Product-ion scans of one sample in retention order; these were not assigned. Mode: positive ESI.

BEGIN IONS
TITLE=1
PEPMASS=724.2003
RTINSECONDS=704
117.0919 36
157.1083 43
175.1380 42
351.2230 48
380.2502 40
409.2696 71
409.7730 51
438.2888 72
447.2897 66
467.3107 97
496.3285 54
505.3296 55
554.3710 36
563.3765 54
679.4510 67
706.1412 45
706.4841 96
706.8184 38
720.8303 39
721.1591 100
721.4741 66
721.8280 85
721.9885 37
722.2335 60
722.4807 43
END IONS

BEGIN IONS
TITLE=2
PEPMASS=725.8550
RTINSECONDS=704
117.0942 34
313.2008 26
380.2488 41
389.2507 43
409.2708 51
438.2883 59
438.7906 43
447.2937 48
467.3093 69
467.8138 50
496.3304 56
496.8338 27
505.3326 49
525.3459 58
554.3748 32
563.3730 32
612.4163 39
621.4116 39
679.4579 78
680.4622 33
706.1475 74
706.4893 100
706.7343 30
706.8191 45
724.2535 39
END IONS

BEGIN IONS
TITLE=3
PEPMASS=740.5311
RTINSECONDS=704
313.1974 32
409.2665 52
431.2874 35
431.7811 29
438.2890 44
447.2951 28
460.3028 41
467.3058 56
489.3167 34
496.8262 29
554.8790 29
563.3713 37
576.3881 28
576.8840 28
679.4650 27
724.4863 30
725.4874 62
725.7320 34
725.8351 30
736.4852 29
736.7347 55
736.9888 100
737.2348 54
737.4913 81
738.7642 28
END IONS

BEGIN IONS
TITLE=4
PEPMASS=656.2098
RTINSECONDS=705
216.9244 100
226.9524 72
467.3117 89
652.6992 72
652.9306 63
654.4530 79
END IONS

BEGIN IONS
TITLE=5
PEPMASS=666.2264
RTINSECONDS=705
176.0680 41
226.9526 100
460.2973 35
496.3305 38
525.3629 44
576.3873 38
663.4288 94
663.8296 36
663.9294 44
664.4288 56
END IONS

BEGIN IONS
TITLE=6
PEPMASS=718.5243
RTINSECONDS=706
117.0945 15
175.1347 17
226.9550 16
313.2007 15
322.2047 13
380.2455 26
380.7499 15
389.2494 35
409.2709 31
409.7708 26
429.2812 15
438.2910 45
438.7855 13
447.2887 32
467.3123 57
467.8058 26
468.3058 16
496.3264 30
496.8325 13
505.3330 18
525.3517 34
525.8549 19
563.3735 15
714.7318 35
714.9767 100
715.2290 58
715.4790 54
715.7297 15
END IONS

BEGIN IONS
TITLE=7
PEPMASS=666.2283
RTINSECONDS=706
158.9672 33
226.9545 100
388.2475 14
438.2896 24
460.3063 23
504.8275 18
554.3712 16
647.7686 15
662.9302 15
663.0378 18
663.1888 21
663.4326 89
664.4283 39
END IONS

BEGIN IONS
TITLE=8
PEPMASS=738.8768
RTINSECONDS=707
175.1335 19
375.2296 24
389.2509 22
409.2663 30
438.2843 19
447.2893 21
460.3091 22
460.7943 18
489.3206 24
496.3329 31
518.3394 19
547.3657 20
554.3630 19
563.3776 18
680.4584 24
725.7300 18
725.9772 21
735.4908 29
735.7527 52
735.8480 18
736.0100 33
736.4883 97
736.7440 100
736.9923 69
737.2372 74
END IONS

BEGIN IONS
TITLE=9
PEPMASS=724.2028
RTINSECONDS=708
117.0946 51
175.1348 42
186.1279 38
351.2227 68
380.2459 35
389.2498 53
409.2682 100
438.2842 99
438.7893 42
447.2918 71
467.3079 78
467.8089 43
496.3292 84
496.8354 57
505.3313 45
525.3521 57
525.8457 34
554.3716 61
563.3733 47
583.3880 34
621.4217 51
679.4630 51
706.4794 52
720.8303 51
END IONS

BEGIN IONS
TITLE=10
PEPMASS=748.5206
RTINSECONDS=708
703.7249 2
725.4957 92
725.8314 100
726.0713 3
726.1661 74
726.5021 33
726.8354 17
727.1740 5
728.4829 4
728.7457 4
729.0048 3
729.2418 3
744.8415 3
745.1837 3
745.8183 2
746.4969 3
END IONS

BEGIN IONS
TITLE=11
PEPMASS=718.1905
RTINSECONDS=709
117.0924 17
226.9542 10
351.2267 16
371.2415 11
380.2493 16
380.7528 14
389.2491 20
409.2669 34
438.2865 44
438.7904 19
447.2927 23
448.2964 12
467.3084 43
467.8104 14
496.3293 38
496.8331 25
505.3350 19
525.3511 40
525.8512 13
554.3713 18
554.8679 11
563.3745 10
583.3860 12
714.4800 36
714.7238 100
714.9744 92
715.2321 66
715.4637 18
END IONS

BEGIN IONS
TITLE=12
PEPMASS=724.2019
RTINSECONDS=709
117.0943 53
186.1262 63
380.2482 88
409.2628 77
409.7732 52
438.2885 100
438.7890 49
447.2915 69
467.3070 95
467.8130 72
496.3326 93
496.8327 92
505.3311 44
525.3562 54
525.8511 42
554.3774 54
554.8699 43
563.3756 68
621.4145 71
641.9337 43
679.4631 75
703.9704 42
720.8279 45
721.4947 49
END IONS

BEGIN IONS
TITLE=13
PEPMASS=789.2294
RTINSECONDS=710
226.9594 35
725.4943 61
725.8364 91
726.1727 100
740.1638 49
740.5140 73
END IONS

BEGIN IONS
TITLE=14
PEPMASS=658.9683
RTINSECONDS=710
158.9649 4
216.9206 2
226.9557 3
525.3558 2
644.9258 4
645.1768 3
655.5304 2
655.8273 3
655.9371 82
656.0776 2
656.1875 100
656.3098 2
656.3459 3
656.4407 86
656.6110 3
656.6898 54
656.8215 2
656.9377 25
657.1906 6
657.4448 4
END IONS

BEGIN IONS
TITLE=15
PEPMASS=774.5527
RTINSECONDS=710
226.9495 41
725.4936 100
725.7455 29
725.8321 93
726.1611 65
726.4969 19
771.5300 21
772.5285 33
772.7850 21
773.0214 21
END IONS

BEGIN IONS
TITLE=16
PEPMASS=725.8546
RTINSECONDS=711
351.2299 34
380.2497 49
389.2480 51
409.2634 55
438.2881 100
447.2919 49
467.3102 71
467.8118 37
496.3297 44
496.8299 37
505.3351 48
525.3499 52
525.8544 34
554.3687 34
563.3706 38
621.4271 37
679.4585 56
706.7288 34
END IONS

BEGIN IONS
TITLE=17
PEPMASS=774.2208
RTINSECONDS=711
226.9541 20
467.3099 16
482.3203 11
489.3235 18
496.3329 14
511.3357 18
725.4154 11
725.4948 58
725.8271 100
726.1699 44
726.4830 16
754.2655 13
771.8751 17
772.2876 12
772.5253 13
END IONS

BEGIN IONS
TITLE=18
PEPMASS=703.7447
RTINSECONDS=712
162.0503 54
226.9536 100
554.3797 42
666.9393 51
667.4369 60
670.4669 52
689.2048 55
700.2136 81
700.4742 59
701.4724 47
END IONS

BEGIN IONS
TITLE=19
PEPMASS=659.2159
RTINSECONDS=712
90.9808 2
158.9645 2
216.9230 3
226.9530 3
438.2944 2
644.9334 3
645.1856 2
645.4363 3
655.9394 50
656.1883 100
656.3450 2
656.4385 82
656.5403 2
656.6892 42
656.9438 20
657.1940 10
657.4246 4
END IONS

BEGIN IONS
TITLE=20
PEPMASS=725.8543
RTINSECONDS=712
380.2486 40
389.2528 40
409.2652 53
438.2874 83
438.7927 37
447.2924 75
467.3090 100
467.8076 61
496.3292 76
496.8337 37
505.3328 60
525.3520 69
554.3806 42
563.3818 45
583.3929 48
621.4156 63
679.4609 60
END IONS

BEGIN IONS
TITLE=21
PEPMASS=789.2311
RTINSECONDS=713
216.9263 33
446.3001 28
725.5020 38
725.8297 100
726.1829 39
726.8445 28
740.1840 37
END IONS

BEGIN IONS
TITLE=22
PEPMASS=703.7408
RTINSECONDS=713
226.9519 100
700.9652 48
701.4646 57
END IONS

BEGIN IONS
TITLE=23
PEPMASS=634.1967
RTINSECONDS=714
90.9811 37
158.9657 78
163.0023 41
176.0684 30
226.9519 100
540.3602 27
END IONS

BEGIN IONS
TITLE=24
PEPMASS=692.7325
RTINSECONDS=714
216.9228 92
226.9536 84
677.9584 68
688.9455 51
689.2007 75
689.4681 83
689.7100 100
END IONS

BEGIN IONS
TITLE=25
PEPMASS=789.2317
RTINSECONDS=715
226.9534 54
725.4965 54
725.8290 100
726.1516 37
740.5165 48
END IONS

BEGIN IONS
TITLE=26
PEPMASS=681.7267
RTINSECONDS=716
170.0324 34
226.9533 40
666.2041 29
666.9474 39
667.1968 29
667.4474 30
677.9537 28
678.2159 41
678.4395 100
678.7068 42
678.9440 25
679.4594 97
END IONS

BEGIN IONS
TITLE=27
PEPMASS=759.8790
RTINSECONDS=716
226.9533 83
402.2533 53
467.8113 45
692.7253 47
739.7535 48
740.1745 64
740.5012 100
740.8353 59
758.0067 46
END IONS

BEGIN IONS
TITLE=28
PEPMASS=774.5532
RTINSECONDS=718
226.9531 29
511.3328 21
725.4900 75
725.8327 100
726.1595 57
754.0128 21
772.5121 29
772.7797 28
773.0216 64
END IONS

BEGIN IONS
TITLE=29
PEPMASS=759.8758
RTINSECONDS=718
216.9262 72
226.9508 89
312.0149 43
409.2682 47
460.8044 52
467.3083 98
679.4660 45
740.4958 100
758.0121 57
END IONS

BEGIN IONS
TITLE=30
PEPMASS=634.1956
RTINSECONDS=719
90.9816 46
158.9661 64
176.0695 28
226.9522 100
243.9503 37
631.4284 45
END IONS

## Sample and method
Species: Mus musculus
MS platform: impact
Preparation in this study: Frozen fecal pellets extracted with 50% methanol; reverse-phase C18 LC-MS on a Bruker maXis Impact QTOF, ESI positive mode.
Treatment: Trypanosoma cruzi infection (CL+Luc)
Time: day 0 post-infection
Latitude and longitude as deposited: 32.84 N, 117.26 W
Health: Chagas disease (infected)
Extract: 50% methanol
Infection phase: pre
Method: LC-MS C18 positive ESI, maXis Impact
Material: feces
Keywords: Chagas, fecal, Trypanosoma cruzi
Repository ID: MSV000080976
